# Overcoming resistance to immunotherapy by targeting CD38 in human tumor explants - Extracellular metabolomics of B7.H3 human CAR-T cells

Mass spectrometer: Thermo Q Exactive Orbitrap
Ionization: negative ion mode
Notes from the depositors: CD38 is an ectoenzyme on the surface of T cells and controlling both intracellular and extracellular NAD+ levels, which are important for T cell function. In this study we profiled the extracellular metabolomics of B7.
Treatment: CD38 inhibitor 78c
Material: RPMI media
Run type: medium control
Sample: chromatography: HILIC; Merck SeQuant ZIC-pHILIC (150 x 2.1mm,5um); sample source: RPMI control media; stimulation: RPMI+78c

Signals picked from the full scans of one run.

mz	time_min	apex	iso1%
257.077	9.36	8.1e5	-
267.047	9.36	8.0e5	-
126.003	9.36	7.3e5	-
377.002	9.36	3.8e5	-
298.028	9.36	3.7e5	-
245.012	9.36	3.0e5	-
171.077	9.36	2.7e5	-
274.073	9.36	2.7e5	-
82.030	9.38	2.2e6	-
319.078	9.38	1.5e6	-
311.109	9.38	9.8e5	-
337.088	9.38	8.3e5	-
175.013	9.38	7.7e5	-
203.067	9.38	5.8e5	-
109.029	9.38	2.9e5	-
299.097	9.40	2.8e6	13
175.015	9.40	2.2e6	-
116.071	9.40	1.5e6	-
100.040	9.40	1.2e6	-
348.062	9.40	9.2e5	-
208.985	9.40	8.1e5	-
130.998	9.40	8.0e5	-
108.045	9.40	7.0e5	-
374.053	9.40	5.7e5	-
450.106	9.40	4.5e5	-
87.045	9.40	4.4e5	-
126.019	9.40	3.9e5	-
445.153	9.40	3.5e5	-
342.067	9.40	3.4e5	-
315.071	9.40	3.2e5	-
319.047	9.42	1.4e6	-
343.076	9.42	1.0e6	-
371.083	9.42	1.0e6	-
300.039	9.42	9.0e5	-
111.020	9.42	6.7e5	-
175.037	9.42	6.5e5	-
305.062	9.42	5.4e5	-
96.985	9.42	3.4e5	-
175.042	9.42	3.2e5	-
445.090	9.42	2.8e5	-
318.051	9.42	2.8e5	-
329.032	9.44	6.2e5	-
323.073	9.44	5.4e5	-
175.008	9.44	5.3e5	-
322.021	9.44	5.2e5	-
365.035	9.44	5.1e5	-
123.056	9.44	4.8e5	-
391.051	9.44	4.5e5	-
175.001	9.44	4.4e5	-
234.991	9.44	3.6e5	-
254.015	9.44	3.2e5	-
355.979	9.44	3.0e5	-
442.119	9.44	3.0e5	-
271.003	9.44	2.9e5	-
453.131	9.44	2.8e5	-
344.043	9.44	2.7e5	-
334.046	9.44	2.5e5	-
91.040	9.44	2.5e5	-
374.041	9.46	2.2e6	-
201.021	9.46	1.8e6	-
95.025	9.46	9.3e5	-
132.043	9.46	8.3e5	-
253.002	9.46	8.2e5	-
357.026	9.46	7.2e5	-
335.042	9.46	7.0e5	-
189.004	9.46	5.3e5	-
333.027	9.46	4.8e5	-
341.072	9.46	4.0e5	-
325.041	9.46	3.8e5	-
169.002	9.46	3.7e5	-
393.047	9.46	3.3e5	-
346.137	9.46	3.0e5	-
294.082	9.46	2.6e5	-
316.035	9.48	2.5e6	-
153.028	9.48	2.3e6	-
339.057	9.48	2.0e6	-
373.038	9.48	1.6e6	-
285.081	9.48	1.4e6	-
346.046	9.48	1.1e6	-
222.043	9.48	6.5e5	-
437.019	9.48	6.2e5	-
278.051	9.48	6.0e5	-
200.024	9.48	5.5e5	-
377.053	9.48	3.5e5	-
350.049	9.48	2.9e5	-
171.026	9.48	2.9e5	-
132.868	9.48	2.7e5	-
429.047	9.48	2.6e5	-
389.012	9.48	2.5e5	-
452.095	9.50	1.4e6	-
329.060	9.50	1.3e6	24
309.080	9.50	8.9e5	-
345.027	9.50	4.3e5	-
197.006	9.50	4.1e5	-
372.030	9.50	3.9e5	-
278.002	9.52	7.8e5	-
433.174	9.52	3.2e5	-
355.051	9.52	2.5e5	-
124.040	9.54	1.3e6	-
356.975	9.54	8.2e5	-
337.077	9.54	6.0e5	-
174.964	9.54	5.0e5	-
123.902	9.54	4.7e5	-
255.113	9.54	2.5e5	-
188.056	9.55	3.1e5	-
157.050	9.55	2.6e5	-
347.025	9.55	2.6e5	-
866.356	9.57	1.2e6	88
349.041	9.57	5.1e5	-
309.046	9.59	8.0e5	-
432.923	9.59	5.4e5	-
577.902	9.59	3.7e5	-
366.067	9.59	2.9e5	-
577.233	9.61	9.0e5	75
345.937	9.61	3.7e5	-
383.046	9.63	7.3e5	-
201.099	9.63	4.6e5	-
336.057	9.63	3.0e5	-
247.081	9.63	2.8e5	-
385.062	9.65	7.1e5	-
194.045	9.65	6.2e5	-
324.093	9.67	1.3e6	13
337.041	9.67	1.1e6	12
166.054	9.67	8.2e5	-
243.062	9.67	5.2e5	-
229.035	9.67	3.3e5	-
265.082	9.69	2.3e6	-
217.035	9.69	1.7e6	8
193.035	9.69	8.8e5	-
343.030	9.69	7.4e5	-
177.040	9.69	6.8e5	-
432.673	9.69	5.3e5	-
291.072	9.69	4.9e5	-
258.920	9.69	3.7e5	-
272.086	9.69	2.8e5	-
133.014	9.71	2.2e6	-
201.040	9.71	1.3e6	9
209.030	9.71	1.3e6	-
251.040	9.71	9.2e5	-
236.987	9.71	5.8e5	-
289.067	9.71	4.3e5	-
258.070	9.71	3.1e5	-
369.046	9.71	2.9e5	-
189.051	9.71	2.9e5	-
332.975	9.71	2.9e5	-
379.068	9.73	1.3e6	-
231.059	9.73	1.2e6	-
284.098	9.73	1.1e6	-
175.061	9.73	9.2e5	-
259.045	9.73	8.5e5	-
351.074	9.73	6.6e5	-
275.088	9.73	6.0e5	-
288.053	9.73	5.5e5	33
185.009	9.73	3.3e5	-
378.085	9.73	2.8e5	-
208.934	9.73	2.7e5	-
210.040	9.73	2.6e5	-
203.019	9.75	1.6e6	-
108.042	9.75	1.4e6	-
278.000	9.75	1.0e6	-
257.033	9.75	9.0e5	-
382.100	9.75	7.6e5	-
153.019	9.75	7.5e5	-
285.986	9.75	6.7e5	-
144.027	9.75	5.6e5	-
245.046	9.75	4.9e5	-
349.077	9.75	4.9e5	-
292.084	9.75	4.0e5	-
183.029	9.75	3.3e5	-
106.039	9.75	3.3e5	-
72.009	9.75	3.2e5	-
296.062	9.75	2.9e5	-
219.050	9.77	2.4e6	11
246.042	9.77	2.1e6	-
217.063	9.77	1.6e6	-
365.053	9.77	1.5e6	13
105.038	9.77	1.4e6	-
304.048	9.77	1.1e6	-
171.030	9.77	9.8e5	-
391.088	9.77	9.4e5	-
190.035	9.77	7.9e5	-
314.965	9.77	5.5e5	-
200.056	9.77	5.1e5	-
234.061	9.77	4.7e5	-
77.028	9.77	4.5e5	-
204.051	9.77	4.4e5	-
208.009	9.77	4.3e5	-
377.072	9.77	4.0e5	-
364.057	9.77	3.7e5	-
216.067	9.77	3.5e5	-
167.046	9.77	3.4e5	-
233.030	9.77	3.4e5	-
104.031	9.77	3.2e5	-
248.077	9.77	2.8e5	-
104.039	9.77	2.8e5	-
169.014	9.77	2.7e5	-
144.015	9.77	2.6e5	-
305.051	9.79	1.7e6	13
214.048	9.79	1.2e6	-
276.053	9.79	1.1e6	-
